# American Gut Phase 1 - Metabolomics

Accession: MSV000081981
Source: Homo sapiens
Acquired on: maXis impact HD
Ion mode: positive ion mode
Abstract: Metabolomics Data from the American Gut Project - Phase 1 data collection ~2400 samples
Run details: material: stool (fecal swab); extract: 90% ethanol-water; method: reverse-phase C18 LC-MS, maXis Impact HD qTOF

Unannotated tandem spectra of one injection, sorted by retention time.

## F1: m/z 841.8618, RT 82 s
602.911 999
528.874 976
803.876 898
821.883 651
804.881 424
841.859 359
374.987 312
560.900 273
542.890 248
449.018 224

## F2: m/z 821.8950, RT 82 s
803.876 999
821.887 877
374.984 328
449.020 227
804.879 224
500.880 217
602.911 201
730.824 180
560.901 157
626.777 148

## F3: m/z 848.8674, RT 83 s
844.872 999
821.894 426
748.900 375
845.875 357
528.874 271
803.872 264
822.890 130
374.988 121
542.883 120
624.003 120

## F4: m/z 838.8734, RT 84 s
602.909 999
821.887 843
528.876 672
803.885 477
449.017 472
374.981 447
500.879 391
542.888 385
411.832 312
822.886 246

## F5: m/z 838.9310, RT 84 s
821.889 999
602.911 706
803.877 563
528.875 448
374.985 368
822.889 257
449.021 215
548.057 191
321.109 160
558.851 154

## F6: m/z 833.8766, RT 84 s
803.876 999
821.887 747
602.920 475
374.982 451
449.019 441
626.774 400
528.877 386
824.875 258
500.874 241
542.888 238

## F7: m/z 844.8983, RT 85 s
840.864 999
841.363 929
602.910 875
528.876 430
803.881 361
529.871 251
841.872 229
693.980 219
542.891 191
502.830 189

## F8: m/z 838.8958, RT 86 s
602.913 999
528.875 810
821.888 807
803.880 647
374.985 400
449.023 375
822.888 270
560.902 264
656.794 224
548.053 215

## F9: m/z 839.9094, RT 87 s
821.884 999
528.876 499
602.913 460
803.880 436
822.892 227
576.860 186
374.983 171
558.850 161
449.016 142
566.057 141

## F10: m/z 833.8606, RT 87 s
803.877 999
821.883 704
449.021 349
560.906 334
500.885 285
374.979 264
602.911 216
804.881 216
273.939 191
656.787 188

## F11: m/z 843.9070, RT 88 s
840.862 999
841.363 455
602.913 323
528.872 276
542.889 104
558.851 103
841.864 94
576.866 91
374.983 89
693.969 83

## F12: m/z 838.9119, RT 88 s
602.910 999
528.875 838
803.880 579
374.984 519
821.883 514
542.892 351
502.828 228
626.772 210
301.930 207
510.861 203

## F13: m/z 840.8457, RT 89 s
602.910 999
821.889 983
528.872 708
803.877 580
374.985 340
558.863 259
520.838 233
542.896 231
548.057 222
301.929 193

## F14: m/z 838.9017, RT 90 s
602.912 999
821.891 999
803.879 560
528.875 496
558.852 321
374.980 310
548.054 283
603.920 270
321.109 256
502.821 243

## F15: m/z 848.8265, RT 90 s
844.871 999
803.879 377
748.908 324
431.009 298
845.877 298
821.880 284
620.981 165
602.905 152
568.086 110
434.064 101

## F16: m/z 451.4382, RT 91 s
439.425 999
439.929 397
430.417 295
166.866 205
301.927 170
375.973 168
338.952 128
292.920 122
148.028 113
275.944 98

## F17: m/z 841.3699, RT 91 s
841.363 999
602.912 789
528.875 644
821.888 531
803.874 423
449.022 307
542.890 258
374.987 241
693.975 209
603.912 183

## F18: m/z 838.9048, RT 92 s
821.889 999
528.877 905
602.907 859
803.878 629
374.983 471
449.017 354
558.855 325
542.891 295
500.884 270
520.836 257

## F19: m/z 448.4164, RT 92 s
439.430 999
166.867 410
430.423 350
310.931 282
301.928 234
439.934 209
98.974 196
440.432 171
292.929 156
329.943 146

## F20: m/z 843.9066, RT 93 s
840.860 999
841.362 514
602.913 347
528.876 226
841.874 117
576.871 102
803.880 87
558.852 83
548.057 82
542.881 79

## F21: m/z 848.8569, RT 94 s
844.874 999
821.886 544
748.904 480
845.873 444
803.871 310
620.987 278
848.845 275
822.894 232
374.984 187
603.913 164

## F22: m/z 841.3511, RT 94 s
602.911 999
841.359 849
528.875 788
803.882 554
821.891 493
374.982 397
500.880 355
449.022 283
603.913 281
321.107 247

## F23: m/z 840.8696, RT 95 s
840.860 999
821.886 336
602.913 164
803.871 161
528.873 156
822.893 91
374.979 63
548.061 59
449.021 57
558.851 54

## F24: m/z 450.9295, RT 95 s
439.424 999
439.928 309
430.423 306
98.977 205
166.867 139
112.990 119
430.921 110
273.918 105
301.923 90
436.830 89

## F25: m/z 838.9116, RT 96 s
821.888 999
803.871 664
528.873 575
602.914 551
449.016 455
822.885 243
542.890 236
548.055 212
558.853 192
576.869 191

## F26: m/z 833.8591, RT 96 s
821.889 999
449.021 536
803.873 525
528.873 483
602.914 435
374.981 412
560.902 322
542.890 316
833.860 220
501.876 206

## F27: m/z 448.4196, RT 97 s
439.427 999
430.423 202
439.934 153
430.924 62
166.864 46
375.965 38
366.950 36
273.912 35
98.975 33
301.929 32

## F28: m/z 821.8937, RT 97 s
803.876 999
821.887 785
374.984 500
500.880 375
449.020 349
602.911 245
560.901 234
804.880 222
626.776 222
528.875 211

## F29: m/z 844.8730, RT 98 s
840.862 999
841.365 851
602.910 550
844.866 507
528.873 334
841.871 191
374.986 170
803.879 143
542.898 138
821.873 129

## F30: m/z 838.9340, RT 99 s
821.887 999
602.910 935
528.875 779
803.873 635
374.986 340
542.885 322
548.049 280
656.785 276
560.904 268
822.897 261

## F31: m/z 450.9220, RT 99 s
439.427 999
310.929 152
439.930 152
166.866 148
430.419 135
375.972 85
130.017 80
440.429 79
257.921 72
292.921 69

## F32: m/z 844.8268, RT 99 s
840.868 999
841.366 730
602.913 722
528.873 682
841.869 453
411.830 241
803.873 223
542.888 206
548.051 171
821.888 144

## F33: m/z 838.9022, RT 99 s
821.887 999
602.911 886
528.874 797
803.874 728
558.853 530
449.019 458
542.890 412
411.832 306
822.901 278
656.789 260

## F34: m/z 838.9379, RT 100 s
821.886 999
602.909 497
528.876 404
803.874 404
449.020 272
822.893 199
560.905 169
374.988 160
542.894 140
626.778 137

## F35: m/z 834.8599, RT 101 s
803.876 999
821.886 961
500.876 331
374.984 248
626.780 238
560.898 234
449.015 198
575.924 191
466.055 184
411.840 170

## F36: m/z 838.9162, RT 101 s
821.886 999
803.879 506
602.913 500
528.873 435
321.110 221
822.892 220
626.779 214
374.987 207
449.020 196
558.851 185

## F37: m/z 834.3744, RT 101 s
803.872 999
821.887 816
374.981 674
449.020 479
626.781 460
602.911 442
528.875 328
500.881 292
824.873 286
656.797 271

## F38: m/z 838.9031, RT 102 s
821.888 999
528.875 405
803.881 346
602.911 340
374.985 258
822.886 201
542.885 137
500.880 135
449.021 124
560.900 124

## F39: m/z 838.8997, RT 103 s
821.883 999
602.913 684
803.878 549
528.874 536
449.018 383
374.986 355
301.931 262
558.853 229
411.837 225
626.767 221

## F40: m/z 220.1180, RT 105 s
220.117 999
90.054 275
202.104 180
184.100 112
98.020 93
103.074 57
188.109 50
135.039 45
116.032 43

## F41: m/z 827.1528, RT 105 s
804.878 999
375.988 688
501.882 545
805.883 497
822.890 445
450.024 427
374.984 416
500.881 374
561.906 341
823.897 310

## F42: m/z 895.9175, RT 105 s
895.925 999
877.912 725
878.916 180
374.983 167
449.025 160
803.876 157
804.873 114
817.893 107
357.953 96
626.776 96

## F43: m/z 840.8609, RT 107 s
840.863 999
821.885 581
602.907 511
528.874 283
803.874 253
542.896 184
449.022 176
374.982 172
639.768 169
301.933 151

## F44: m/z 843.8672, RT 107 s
843.872 999
840.861 999
841.361 401
602.915 260
841.867 221
449.020 119
528.880 107
542.888 94
548.042 91
558.857 74

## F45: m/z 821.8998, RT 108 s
803.877 999
821.888 768
374.984 494
500.881 335
449.021 293
602.911 252
804.881 247
626.776 223
528.875 206
560.901 206

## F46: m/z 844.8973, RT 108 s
840.857 999
841.363 865
841.869 356
528.872 286
602.917 253
821.891 199
603.925 165
842.368 110
803.871 107
542.883 102

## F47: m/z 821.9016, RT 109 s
803.877 999
374.984 454
500.880 309
449.021 290
804.881 235
602.912 231
626.775 219
560.901 212
528.876 191
730.824 174

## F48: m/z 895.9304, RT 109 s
895.925 999
877.910 638
374.980 490
878.917 370
803.874 188
357.959 166
449.015 166
528.870 142
575.924 142
730.827 136

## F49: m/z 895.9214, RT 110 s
895.922 999
877.916 660
803.870 292
878.921 270
374.987 202
639.763 165
528.872 154
560.896 152
431.004 145
449.027 131

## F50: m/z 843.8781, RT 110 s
843.870 999
840.864 663
841.359 401
528.871 176
602.911 161
548.049 99
803.875 63
374.978 61
502.828 60
558.853 59

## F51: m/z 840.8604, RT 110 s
840.863 999
602.913 412
528.879 346
821.885 245
803.881 203
558.858 197
576.861 145
520.837 121
374.981 117
548.056 103

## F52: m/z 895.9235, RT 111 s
895.922 999
877.915 968
803.880 386
542.888 283
374.988 280
878.916 274
602.907 230
528.877 213
449.028 205
451.825 166

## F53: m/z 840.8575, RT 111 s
840.863 999
528.875 248
602.913 242
803.871 180
693.976 122
821.891 98
558.855 90
603.914 90
520.842 79
542.889 71

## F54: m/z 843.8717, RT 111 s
843.869 999
840.864 778
841.364 364
602.912 303
528.874 234
449.017 91
841.862 84
558.856 82
542.884 81
803.879 71

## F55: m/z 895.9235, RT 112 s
895.923 999
877.913 755
878.921 254
803.882 171
542.892 127
374.983 123
626.779 115
602.915 109
528.873 105
449.025 102

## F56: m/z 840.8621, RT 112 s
840.864 999
602.909 301
803.875 214
528.875 171
821.883 159
558.852 126
374.982 107
542.897 107
693.981 88
439.426 86

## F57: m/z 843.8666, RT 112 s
843.868 999
840.861 701
841.358 295
602.911 162
841.865 158
528.873 155
803.874 77
542.892 66
548.051 59
374.982 56

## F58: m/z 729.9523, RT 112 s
711.938 999
408.946 525
729.947 509
436.939 325
713.947 299
283.046 281
410.943 279
712.946 254
357.085 251
534.840 248

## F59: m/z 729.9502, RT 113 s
711.938 999
729.953 389
409.950 318
408.945 302
357.085 274
283.047 251
712.956 251
534.842 202
564.854 195
500.009 191

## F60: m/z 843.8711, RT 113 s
843.871 999
840.865 460
841.364 296
602.913 232
528.871 129
841.864 124
520.834 57
542.900 54
652.807 54
803.877 53

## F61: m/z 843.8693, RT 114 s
843.870 999
840.863 634
841.360 290
528.875 207
602.918 127
841.858 96
542.890 86
603.922 75
803.877 64
474.993 53

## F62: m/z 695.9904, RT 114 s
677.979 999
695.990 846
678.986 247
249.088 225
416.993 193
466.048 191
435.004 174
530.891 161
374.983 158
402.981 122

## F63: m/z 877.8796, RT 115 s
877.886 999
467.438 320
528.882 177
602.915 163
576.859 124
558.850 111
374.986 105
803.872 93
413.809 84
484.830 76

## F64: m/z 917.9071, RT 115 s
917.905 999
914.896 190
374.988 144
528.879 95
602.905 92
748.895 80
821.889 80
676.967 59
915.909 59
902.911 57

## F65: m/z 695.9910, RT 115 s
677.981 999
695.987 822
249.088 290
374.982 290
435.008 240
678.984 212
530.890 170
323.121 159
500.882 130
416.993 130

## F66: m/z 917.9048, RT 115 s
917.903 999
915.398 194
914.903 173
896.927 101
602.912 98
804.876 96
902.916 94
803.867 87
748.906 85
411.828 80

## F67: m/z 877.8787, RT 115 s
877.883 999
467.446 448
528.884 270
602.915 258
374.986 156
166.865 149
338.946 147
476.443 135
803.873 128
467.787 123

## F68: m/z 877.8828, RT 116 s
877.883 999
602.917 200
467.442 178
528.876 113
374.978 102
258.094 97
476.441 89
204.085 73
484.796 71
449.018 66

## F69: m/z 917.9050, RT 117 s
917.905 999
914.898 244
915.405 144
915.903 95
676.941 91
902.902 85
602.909 72
467.440 65
528.878 50
896.930 45

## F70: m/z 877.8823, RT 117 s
877.878 999
467.444 260
602.919 254
466.810 171
413.809 167
528.875 159
476.443 144
821.887 126
129.122 104
803.864 98

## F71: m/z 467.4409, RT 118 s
467.439 999
403.486 163
403.983 139
148.097 97
336.947 81
325.039 58
443.963 58
324.162 55
326.923 51
329.947 49

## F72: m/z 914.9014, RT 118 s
914.900 999
895.925 913
877.910 509
602.905 492
528.874 416
803.878 400
656.782 259
467.447 250
558.860 202
357.958 176

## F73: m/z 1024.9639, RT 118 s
204.087 999
186.077 363
126.055 242
138.057 221
821.893 216
822.872 148
803.874 145
168.064 142
144.064 122
205.087 95

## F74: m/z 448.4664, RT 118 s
439.427 999
393.436 411
384.435 326
148.026 265
430.460 245
356.908 184
430.423 180
300.972 163
310.929 160
258.091 153

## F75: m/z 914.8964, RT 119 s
895.922 999
914.901 798
877.902 295
803.870 267
467.438 221
602.911 214
896.928 187
626.780 140
542.891 131
528.876 122

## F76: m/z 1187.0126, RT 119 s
366.140 999
877.887 451
138.053 328
186.076 296
1187.022 246
821.907 205
204.086 190
1024.965 190
168.062 164
367.144 152

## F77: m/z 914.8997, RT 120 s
914.902 999
895.920 597
877.906 380
602.915 231
467.436 225
528.876 207
803.868 185
896.937 167
451.829 142
626.771 113

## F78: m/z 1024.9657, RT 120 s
204.087 999
821.879 319
126.054 242
803.875 228
168.065 174
822.888 168
205.095 147
138.054 137
188.072 134
186.074 130

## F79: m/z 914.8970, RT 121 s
914.899 999
602.916 539
895.929 449
877.912 420
803.882 412
896.922 336
467.442 330
528.871 261
449.015 232
542.889 199

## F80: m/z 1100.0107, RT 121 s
895.921 999
877.911 963
188.071 794
803.880 496
896.933 431
205.097 350
626.776 233
374.987 223
602.922 174
528.865 166

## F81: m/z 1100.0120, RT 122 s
895.927 999
877.915 853
188.070 683
205.099 480
803.873 337
896.927 243
878.920 217
656.788 205
528.879 194
1100.009 165

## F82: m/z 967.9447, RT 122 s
821.884 999
803.867 700
602.921 400
374.986 379
449.017 368
822.880 264
500.878 243
730.823 240
467.454 215
542.890 208

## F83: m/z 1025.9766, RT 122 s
205.098 999
821.884 911
188.071 820
204.089 655
803.874 323
374.983 320
449.018 230
602.912 211
146.058 188
822.878 177

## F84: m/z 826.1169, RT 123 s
622.029 999
205.098 370
188.070 294
623.032 188
803.880 143
804.883 97
821.881 77
500.886 75
206.097 75
374.984 73

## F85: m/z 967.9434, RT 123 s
821.888 999
803.881 785
500.880 561
374.985 399
542.896 349
449.019 325
602.908 299
560.901 271
528.884 244
822.881 210

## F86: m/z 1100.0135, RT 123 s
895.924 999
877.912 360
188.071 280
896.927 267
803.880 244
205.096 178
1100.012 120
878.917 114
626.776 98
656.789 80

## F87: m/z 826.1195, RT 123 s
622.029 999
188.070 294
205.098 202
623.030 143
803.872 91
206.100 85
146.060 65
500.885 55
449.019 52
374.982 47

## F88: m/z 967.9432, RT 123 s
821.886 999
803.877 774
374.981 285
449.019 283
822.893 266
730.819 211
602.910 207
626.776 190
528.891 173
542.898 147

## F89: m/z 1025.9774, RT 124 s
821.886 999
188.071 896
205.098 871
803.873 500
822.896 227
602.916 222
560.903 182
615.763 155
449.014 150
204.086 143

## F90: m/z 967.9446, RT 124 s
821.887 999
803.875 580
822.880 290
374.982 264
602.907 256
500.876 217
449.021 127
560.898 125
466.045 111
730.820 110

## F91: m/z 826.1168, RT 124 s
622.030 999
188.071 201
205.098 198
623.033 173
803.879 75
804.882 63
540.004 62
500.880 60
822.895 48
374.979 46

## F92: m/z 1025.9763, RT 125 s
821.887 999
188.071 892
205.097 857
803.881 376
822.889 246
602.913 132
146.060 128
1025.974 127
374.985 117
500.879 113

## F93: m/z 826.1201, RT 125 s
622.029 999
205.096 239
188.070 170
623.037 143
374.988 82
500.884 70
803.875 68
540.008 64
449.027 45
560.893 44

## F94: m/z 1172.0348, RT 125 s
821.885 999
803.877 413
188.070 345
822.895 284
205.099 201
967.947 194
1172.028 176
730.829 165
560.893 126
451.829 115

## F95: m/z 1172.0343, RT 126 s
821.889 999
188.071 479
803.874 463
822.908 271
804.877 197
602.910 196
730.829 194
1172.033 185
639.754 176
626.775 145

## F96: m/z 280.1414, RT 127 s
280.140 999
262.128 454
191.093 206
193.109 198
218.102 171
174.077 171
263.130 92
149.085 82
192.095 73
147.063 38

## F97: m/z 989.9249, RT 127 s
989.930 999
821.901 277
843.865 250
803.874 194
602.910 172
500.865 142
528.877 133
449.023 115
986.925 113
189.035 110

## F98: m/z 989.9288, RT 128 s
989.927 999
803.880 342
821.887 275
843.863 271
528.877 231
603.919 228
451.829 205
986.928 201
844.891 198
602.926 188

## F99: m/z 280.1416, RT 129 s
280.142 999
262.129 508
193.105 189
191.093 187
263.135 132
147.071 114
218.107 82
192.096 67
160.080 60
192.932 49

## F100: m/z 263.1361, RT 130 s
261.130 999
263.135 360
132.105 74
226.106 69
180.141 57
245.142 52
167.984 51
133.106 46
237.104 46
86.095 44

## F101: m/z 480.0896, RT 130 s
480.088 999
217.024 869
304.051 466
439.429 239
218.031 136
305.070 128
477.150 114
393.052 111
317.951 103
424.096 100

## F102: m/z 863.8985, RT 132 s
803.875 999
804.887 609
845.885 490
528.873 350
863.909 323
374.986 235
861.873 231
560.899 216
639.773 183
656.791 149

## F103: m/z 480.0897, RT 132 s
217.025 999
304.056 561
480.090 532
218.027 138
167.025 72
259.006 72
301.927 71
447.434 59
202.024 58
439.922 55

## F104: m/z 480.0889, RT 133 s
217.024 999
304.054 636
480.087 538
218.030 134
305.051 114
287.027 73
259.118 68
109.916 62
167.033 60
374.955 57

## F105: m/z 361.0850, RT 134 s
185.051 999
361.088 275
186.056 165
135.066 103
167.056 103
285.083 96
227.201 86
122.074 83
319.100 83
159.025 73

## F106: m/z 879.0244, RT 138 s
879.019 999
152.072 244
660.062 126
831.848 97
863.878 76
845.926 65
803.909 61
788.959 58
372.034 57
600.086 57

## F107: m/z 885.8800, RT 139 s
885.875 999
644.924 153
882.860 120
757.968 110
528.869 108
829.195 96
570.892 94
378.982 85
602.920 85
603.931 82

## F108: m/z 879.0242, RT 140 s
879.026 999
152.070 245
845.886 154
661.055 104
733.095 101
568.997 87
660.037 87
787.993 71
404.931 63
293.038 56

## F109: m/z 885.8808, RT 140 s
885.887 999
528.888 238
374.974 157
644.924 152
186.076 146
384.170 127
451.840 116
489.039 108
540.844 103
652.798 103

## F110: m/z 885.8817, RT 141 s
885.877 999
552.883 142
517.016 130
882.881 118
588.215 108
883.628 108
467.899 102
691.480 102
710.386 99
170.041 96

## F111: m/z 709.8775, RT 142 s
709.882 999
309.139 143
339.034 106
415.664 89
458.881 87
452.965 84
480.828 84
383.987 82
467.934 80
608.915 80

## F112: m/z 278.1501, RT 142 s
278.150 999
234.124 355
175.110 293
174.103 51
235.125 44
219.136 34
167.156 25
238.963 24
147.029 24
231.135 21

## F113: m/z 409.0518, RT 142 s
233.020 999
215.009 272
409.054 223
165.013 164
216.012 103
384.091 42
234.023 36
166.016 33
343.006 31
259.180 30

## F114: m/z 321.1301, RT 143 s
319.135 999
321.131 679
261.131 137
259.105 76
285.108 74
317.057 70
257.091 65
274.041 61
301.072 61
251.080 57

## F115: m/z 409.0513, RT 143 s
233.019 999
215.011 260
409.049 202
165.012 134
216.013 71
234.026 62
167.005 51
328.040 50
213.006 40
379.005 36

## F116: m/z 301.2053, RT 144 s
283.175 999
133.086 260
89.060 211
284.178 140
177.112 118
239.148 34
195.123 27
285.183 20
134.088 16
221.137 15

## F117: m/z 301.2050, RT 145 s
283.175 999
133.085 247
89.060 234
284.178 138
177.112 133
195.122 30
285.180 21
239.151 16
221.139 16
134.090 12

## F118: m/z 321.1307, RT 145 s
319.136 999
321.135 159
261.131 84
262.137 15
